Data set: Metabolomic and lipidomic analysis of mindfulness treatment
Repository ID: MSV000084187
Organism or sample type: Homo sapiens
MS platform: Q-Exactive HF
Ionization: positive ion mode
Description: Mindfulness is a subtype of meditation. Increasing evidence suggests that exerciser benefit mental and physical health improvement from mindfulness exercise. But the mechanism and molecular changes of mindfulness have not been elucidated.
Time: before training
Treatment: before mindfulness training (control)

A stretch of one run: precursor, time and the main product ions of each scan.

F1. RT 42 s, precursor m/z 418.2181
418.2217:46 122.0955:36 121.0921:249 120.0888:901 119.0854:999 91.0545:37

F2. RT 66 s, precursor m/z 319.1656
319.1666:999 151.0963:81 89.0601:227 71.0861:49 57.0704:36

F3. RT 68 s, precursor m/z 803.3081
803.3115:535 474.1447:62 451.1289:534 435.0980:177 433.1185:999 417.0866:957 317.0334:45 275.7477:47 271.0753:396 266.7217:50 244.9626:484 191.1422:55 175.1114:103 103.9731:42 89.0601:69 59.0499:41

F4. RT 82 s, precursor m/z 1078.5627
531.2728:352 411.1787:22 397.1998:40 307.1166:21 263.1271:67 135.0801:23 133.0645:144 119.0855:999 111.0441:21 91.0545:31

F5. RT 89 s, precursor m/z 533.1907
533.1907:52 382.1825:999 231.1738:582 175.1114:232 164.0159:22 161.0957:686 160.0881:29 147.1164:34 147.0799:35 133.1009:36 133.0644:31 120.0889:39 119.0855:166 105.0697:41 57.0705:34

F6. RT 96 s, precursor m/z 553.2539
553.2529:999 371.2281:97 293.1474:41 282.1430:47 173.9266:51 133.0857:234 89.0601:318

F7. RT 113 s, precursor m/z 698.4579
664.4548:109 222.0884:32 207.1413:49 184.0729:999 124.9999:56 86.0967:136

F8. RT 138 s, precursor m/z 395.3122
395.3110:999 310.8952:40 207.0574:40 71.0117:31 55.0422:31

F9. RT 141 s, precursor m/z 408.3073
406.2925:85 362.3012:96 318.0964:22 266.1709:280 250.1774:999 248.1608:46 236.1611:273 221.1745:333 220.1662:70 207.0311:137 206.1507:95 195.1222:109 192.1359:45 178.1195:132 164.1041:125 150.0885:130 136.0728:84 133.0854:27 122.0570:47 108.0420:44 94.0267:261 89.0600:46 81.0190:650

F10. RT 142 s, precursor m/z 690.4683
690.4677:129 184.0729:999 124.9994:67 86.0968:168 60.0814:34

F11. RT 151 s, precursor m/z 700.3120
677.2965:23 659.2854:999 517.3833:25 241.0579:20 207.1573:55 207.1345:37 184.0731:312 124.9988:22 86.0967:68

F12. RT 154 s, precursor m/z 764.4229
764.4193:892 546.2571:240 328.0906:100 285.0833:183 220.1776:252 219.1741:999 203.1435:173 187.1912:45 67.9236:47 60.9093:49

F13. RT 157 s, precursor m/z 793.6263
542.0017:63 483.5654:63 408.3066:225 382.7857:53 362.3010:118 349.6740:56 266.1721:266 250.1775:999 250.1511:94 248.1615:64 236.1614:557 221.1741:379 220.1664:131 207.1877:279 206.1511:221 205.0412:54 178.1192:80 164.1040:66 150.0882:124 122.0579:65 94.0266:214 81.0189:645 74.9119:52 73.0536:45 59.8931:55

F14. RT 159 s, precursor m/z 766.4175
766.4165:999 219.1742:34 206.9545:137 206.9303:147 153.0224:34 70.9653:39

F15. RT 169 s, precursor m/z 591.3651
591.3628:999 490.4186:37 255.9333:33 234.2841:30 208.7884:149 184.0731:207 125.0007:30 124.8326:32 108.9473:34

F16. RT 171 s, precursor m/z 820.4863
820.4804:544 749.2417:51 602.3193:74 384.1515:999 219.1736:334 207.1319:397 158.1837:49 120.0911:52

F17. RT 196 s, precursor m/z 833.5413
598.3421:53 380.1777:31 324.1172:72 278.1126:27 268.0549:61 219.1738:999 203.1425:61 195.1010:153 163.1115:110 139.0384:212

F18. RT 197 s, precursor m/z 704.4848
704.4821:159 208.1084:54 184.0730:999 124.9999:82 86.0967:139

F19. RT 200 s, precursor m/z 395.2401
395.2394:999 355.6614:44 349.2345:54 327.2258:47 319.2955:39 305.2456:38 167.9053:37 137.0288:31 97.9250:34 90.9767:36 83.0859:48 69.0705:45

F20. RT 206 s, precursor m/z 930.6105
621.3089:999 565.2463:117 509.1848:196 453.1219:107 433.1507:54 397.0556:26 335.1759:61 279.1130:121 271.2061:84 244.9962:24 241.0621:64 223.0511:343 215.1422:73 159.0799:52 147.1164:65 83.0495:35

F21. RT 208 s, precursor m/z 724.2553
683.2300:999 399.0768:97 333.0285:242 208.0842:223 156.9096:47 104.0709:72

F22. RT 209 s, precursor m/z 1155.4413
1155.4446:584 1099.3921:413 733.4288:51 683.2303:999 667.1987:204 401.7728:51 399.0727:66 359.0457:78 333.0286:61 223.1316:46

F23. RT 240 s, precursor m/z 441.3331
441.3302:999 280.8266:48 206.2442:43 200.8685:56 186.9333:55

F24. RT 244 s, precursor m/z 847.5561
836.0803:23 709.4580:21 623.6723:21 552.3414:163 513.8987:21 334.1748:98 219.1738:999 205.1580:119 97.0648:160 69.0703:29

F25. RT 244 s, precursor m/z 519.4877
519.4885:116 502.4622:52 305.6780:50 227.2104:214 210.1845:999 92.9290:48 89.0594:44

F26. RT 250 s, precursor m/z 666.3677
666.3655:370 639.2797:20 621.3099:999 578.8804:21 565.2467:28 509.1840:178 453.1225:80 433.1525:107 321.0283:31 279.1132:98 271.2056:45 241.0621:26 223.0515:240 215.1427:37 159.0808:29 147.1161:153 83.0496:27 60.9345:20 57.0706:109

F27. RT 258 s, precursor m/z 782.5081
782.5115:87 564.3412:101 513.7970:21 346.1762:198 303.1703:44 260.1635:457 219.1737:999 217.1586:126 207.9631:65 203.1420:47 184.0739:47 161.0960:45 113.1131:20 78.0426:20

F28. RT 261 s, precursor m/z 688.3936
219.1739:999 203.1424:33 179.1064:180 163.1113:729 147.0803:31 137.0594:73

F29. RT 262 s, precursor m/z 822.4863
822.4843:999 604.3312:11 586.3265:34 386.1681:27 370.1739:11 368.1568:102 357.6788:7 325.1518:57 324.0952:6 282.1460:28 270.1845:8 245.1510:20 241.1569:27 219.1974:10 219.1739:295 219.1501:11 203.1433:35 164.0065:68 152.0064:13

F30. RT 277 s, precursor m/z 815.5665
400.2766:63 283.0369:55 275.0254:73 219.1733:999 206.7867:169 206.7630:330 203.1431:75

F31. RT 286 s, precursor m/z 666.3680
666.3641:92 621.3082:999 509.1802:155 441.2760:52 433.1514:87 258.9068:51 246.9329:50 223.0519:224 179.8205:42 60.0865:43 57.0707:86

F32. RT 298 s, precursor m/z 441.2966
441.2940:999 206.9254:250 206.9021:121 158.9630:72 119.0852:53 103.9474:51

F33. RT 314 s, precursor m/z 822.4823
822.4886:999 640.3171:32 537.0712:35 386.1682:315 219.1735:543 203.1426:43 179.0232:32

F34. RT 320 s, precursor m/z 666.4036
622.3530:48 621.3444:999 415.1788:223 279.1147:35 239.0827:182 229.0976:73 225.0670:157 173.0363:129 161.0959:138 156.9144:45 147.1155:39 85.0650:78 57.0707:83

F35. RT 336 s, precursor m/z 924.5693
924.5649:999 706.3994:228 572.1193:57 488.2355:369 384.1537:125 328.0902:123 242.0764:69 219.1739:901 209.8424:60 203.1429:116 147.0453:67

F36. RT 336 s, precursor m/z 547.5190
547.5136:191 376.5114:26 227.2103:253 210.1847:999 206.4596:212 131.5430:26 109.7405:27 88.2546:26 66.4310:25

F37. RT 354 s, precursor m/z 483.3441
483.3433:999 461.7515:65 206.7750:361 139.8908:64 73.0286:53

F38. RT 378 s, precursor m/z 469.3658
469.3594:999 329.1729:61 206.4958:141 136.4825:14 81.3358:14 62.3144:14 60.1738:15

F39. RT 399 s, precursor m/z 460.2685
415.2099:110 316.1512:48 302.1614:50 241.8551:43 145.0660:42 135.0800:176 119.0853:999

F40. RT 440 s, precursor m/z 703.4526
703.4498:999 641.3288:50 208.2116:168 191.8474:56 184.0733:142
